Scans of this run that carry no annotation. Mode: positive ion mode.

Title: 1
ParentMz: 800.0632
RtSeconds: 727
1) mz 723.8562 h 279
2) mz 754.4003 h 312
3) mz 779.9169 h 1000
4) mz 780.1621 h 728
5) mz 780.4413 h 960
6) mz 780.6741 h 681
7) mz 781.2050 h 335
8) mz 786.5274 h 349
9) mz 797.1860 h 385
10) mz 797.9498 h 448

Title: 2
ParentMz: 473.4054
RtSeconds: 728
1) mz 201.0606 h 667
2) mz 244.0676 h 603
3) mz 331.8255 h 572
4) mz 339.9321 h 921
5) mz 415.4293 h 731
6) mz 470.9997 h 635
7) mz 471.3362 h 540
8) mz 471.4880 h 619
9) mz 471.5768 h 1000

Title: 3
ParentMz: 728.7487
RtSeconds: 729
1) mz 490.5934 h 80
2) mz 665.7789 h 89
3) mz 679.8403 h 92
4) mz 685.7884 h 1000
5) mz 686.7935 h 699
6) mz 687.7850 h 297
7) mz 689.5500 h 102
8) mz 716.6393 h 121
9) mz 725.6533 h 89
10) mz 726.0942 h 81

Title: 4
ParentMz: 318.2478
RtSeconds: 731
1) mz 161.1738 h 731
2) mz 168.8785 h 1000
3) mz 199.1241 h 692
4) mz 245.2800 h 731
5) mz 246.0725 h 712
6) mz 280.3141 h 692
7) mz 303.3013 h 846
8) mz 316.3637 h 769

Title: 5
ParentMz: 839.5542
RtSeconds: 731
1) mz 363.1146 h 448
2) mz 769.1865 h 309
3) mz 780.4495 h 346
4) mz 805.4596 h 412
5) mz 805.6972 h 456
6) mz 805.9553 h 1000
7) mz 806.2054 h 401
8) mz 827.5206 h 320
9) mz 837.0020 h 349
10) mz 838.0309 h 632

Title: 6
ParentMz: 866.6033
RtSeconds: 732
1) mz 533.5311 h 204
2) mz 592.5784 h 297
3) mz 593.5843 h 1000
4) mz 594.5887 h 156
5) mz 831.7310 h 48

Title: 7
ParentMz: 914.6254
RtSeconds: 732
1) mz 551.5491 h 119
2) mz 552.5588 h 98
3) mz 582.5219 h 208
4) mz 631.5803 h 318
5) mz 632.5812 h 647
6) mz 633.5818 h 297
7) mz 634.5819 h 91
8) mz 911.0295 h 1000
9) mz 912.0330 h 842
10) mz 913.0390 h 159

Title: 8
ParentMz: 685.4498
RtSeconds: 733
1) mz 159.0442 h 1000
2) mz 243.0459 h 568
3) mz 293.2887 h 621
4) mz 361.4291 h 600
5) mz 405.3601 h 568
6) mz 563.6589 h 705
7) mz 669.5773 h 610
8) mz 682.0687 h 653
9) mz 682.8517 h 768
10) mz 683.8782 h 715

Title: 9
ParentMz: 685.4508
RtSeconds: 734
1) mz 301.3618 h 517
2) mz 409.3898 h 467
3) mz 658.2766 h 475
4) mz 664.7843 h 483
5) mz 681.7263 h 692
6) mz 681.7764 h 558
7) mz 681.8133 h 667
8) mz 681.8675 h 483
9) mz 682.9052 h 492
10) mz 683.8552 h 1000

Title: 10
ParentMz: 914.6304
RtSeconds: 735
1) mz 551.5535 h 184
2) mz 599.5341 h 134
3) mz 631.5747 h 295
4) mz 632.5826 h 649
5) mz 633.5916 h 214
6) mz 639.6085 h 245
7) mz 640.6148 h 129
8) mz 911.0240 h 1000
9) mz 912.0259 h 871
10) mz 913.0305 h 190

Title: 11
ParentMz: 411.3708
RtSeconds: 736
1) mz 105.1247 h 289
2) mz 107.1462 h 242
3) mz 145.1413 h 335
4) mz 151.1519 h 273
5) mz 159.2009 h 237
6) mz 201.2421 h 237
7) mz 268.2413 h 263
8) mz 307.3214 h 242
9) mz 371.3613 h 294
10) mz 409.4441 h 1000

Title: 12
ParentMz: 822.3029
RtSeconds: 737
1) mz 413.4807 h 235
2) mz 784.2020 h 153
3) mz 786.7462 h 165
4) mz 802.4415 h 189
5) mz 805.4626 h 330
6) mz 805.7076 h 1000
7) mz 805.9574 h 346
8) mz 806.2100 h 455
9) mz 806.4647 h 195
10) mz 806.7078 h 157

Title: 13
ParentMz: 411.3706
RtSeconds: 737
1) mz 107.1097 h 451
2) mz 150.1770 h 260
3) mz 157.1843 h 246
4) mz 159.0552 h 274
5) mz 161.1813 h 256
6) mz 173.2002 h 228
7) mz 268.7731 h 219
8) mz 343.3222 h 251
9) mz 371.3470 h 265
10) mz 409.4460 h 1000

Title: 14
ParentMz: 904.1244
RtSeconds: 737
1) mz 494.8187 h 629
2) mz 495.8213 h 284
3) mz 537.5112 h 216
4) mz 540.5240 h 206
5) mz 623.5644 h 230
6) mz 625.5891 h 452
7) mz 626.6049 h 234
8) mz 631.5822 h 1000
9) mz 901.0920 h 257
10) mz 902.0568 h 198

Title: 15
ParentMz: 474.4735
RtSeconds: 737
1) mz 227.0679 h 440
2) mz 249.2366 h 397
3) mz 269.0995 h 414
4) mz 271.1127 h 379
5) mz 300.1958 h 474
6) mz 359.7062 h 379
7) mz 433.6665 h 319
8) mz 434.3135 h 328
9) mz 471.5632 h 414
10) mz 472.7249 h 1000

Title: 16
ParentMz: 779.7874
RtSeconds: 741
1) mz 227.0686 h 553
2) mz 326.3620 h 553
3) mz 703.0034 h 568
4) mz 743.3715 h 750
5) mz 743.6351 h 757
6) mz 744.1252 h 576
7) mz 765.6467 h 810
8) mz 765.9371 h 1000
9) mz 768.9093 h 871
10) mz 778.1016 h 606

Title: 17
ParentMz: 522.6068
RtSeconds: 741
1) mz 227.0793 h 764
2) mz 245.2371 h 800
3) mz 398.6584 h 709
4) mz 482.5800 h 709
5) mz 487.4860 h 782
6) mz 489.0872 h 1000
7) mz 492.8042 h 691
8) mz 520.5858 h 800
9) mz 520.7902 h 764
10) mz 520.8420 h 709

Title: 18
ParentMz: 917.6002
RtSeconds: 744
1) mz 227.0672 h 417
2) mz 466.7720 h 476
3) mz 551.5597 h 484
4) mz 552.5582 h 395
5) mz 621.5882 h 672
6) mz 625.5369 h 424
7) mz 625.5796 h 428
8) mz 639.6199 h 1000
9) mz 643.5645 h 406
10) mz 916.0809 h 380

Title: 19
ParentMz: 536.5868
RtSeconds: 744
1) mz 182.1987 h 410
2) mz 193.1859 h 427
3) mz 223.1705 h 419
4) mz 223.2508 h 393
5) mz 251.1168 h 419
6) mz 259.2653 h 1000
7) mz 401.2281 h 393
8) mz 493.7585 h 393
9) mz 513.4905 h 393
10) mz 533.6072 h 436

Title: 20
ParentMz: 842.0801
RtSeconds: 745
1) mz 431.1379 h 516
2) mz 703.2302 h 580
3) mz 805.4560 h 849
4) mz 805.6981 h 982
5) mz 805.9528 h 639
6) mz 806.2055 h 1000
7) mz 827.7273 h 461
8) mz 831.2310 h 434
9) mz 831.4958 h 443
10) mz 842.0905 h 822

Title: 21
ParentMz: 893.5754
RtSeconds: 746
1) mz 539.5197 h 836
2) mz 540.5246 h 430
3) mz 550.5391 h 196
4) mz 592.5705 h 236
5) mz 593.5699 h 256
6) mz 609.5826 h 206
7) mz 610.5897 h 348
8) mz 611.5916 h 235
9) mz 890.0380 h 1000
10) mz 891.0391 h 343

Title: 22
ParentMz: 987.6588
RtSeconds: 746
1) mz 531.5102 h 169
2) mz 591.5651 h 1000
3) mz 592.5726 h 410
4) mz 870.0018 h 484
5) mz 871.0162 h 356
6) mz 872.0111 h 152
7) mz 983.2101 h 125
8) mz 984.2097 h 187
9) mz 985.1737 h 162
10) mz 985.2330 h 119

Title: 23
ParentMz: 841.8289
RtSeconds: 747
1) mz 227.0694 h 1000
2) mz 363.1126 h 466
3) mz 416.4332 h 414
4) mz 805.4662 h 515
5) mz 805.7056 h 974
6) mz 805.9755 h 825
7) mz 806.1968 h 448
8) mz 827.7317 h 470
9) mz 838.7386 h 392
10) mz 840.0995 h 463

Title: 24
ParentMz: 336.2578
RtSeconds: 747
1) mz 89.8715 h 1000
2) mz 176.0964 h 574
3) mz 190.9448 h 574
4) mz 227.1394 h 590
5) mz 261.2831 h 590
6) mz 266.1516 h 787
7) mz 270.1057 h 574
8) mz 334.3989 h 721

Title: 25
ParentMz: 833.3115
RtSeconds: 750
1) mz 227.0475 h 305
2) mz 363.0878 h 232
3) mz 703.1736 h 218
4) mz 780.3680 h 325
5) mz 816.6423 h 222
6) mz 816.9166 h 194
7) mz 830.9285 h 537
8) mz 831.1741 h 1000
9) mz 831.4292 h 874
10) mz 831.6836 h 974

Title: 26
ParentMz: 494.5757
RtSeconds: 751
1) mz 226.9548 h 58
2) mz 242.2843 h 83
3) mz 243.2963 h 23
4) mz 269.3088 h 23
5) mz 301.7551 h 23
6) mz 418.9308 h 26
7) mz 436.3599 h 24
8) mz 492.2478 h 23
9) mz 492.5607 h 44
10) mz 494.5759 h 1000

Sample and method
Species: Cyanobacteria
Instrument: maXis
This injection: method: maXis instrument
Title: Cyanobacterial collection Plate31
Tags: cyanobacteria
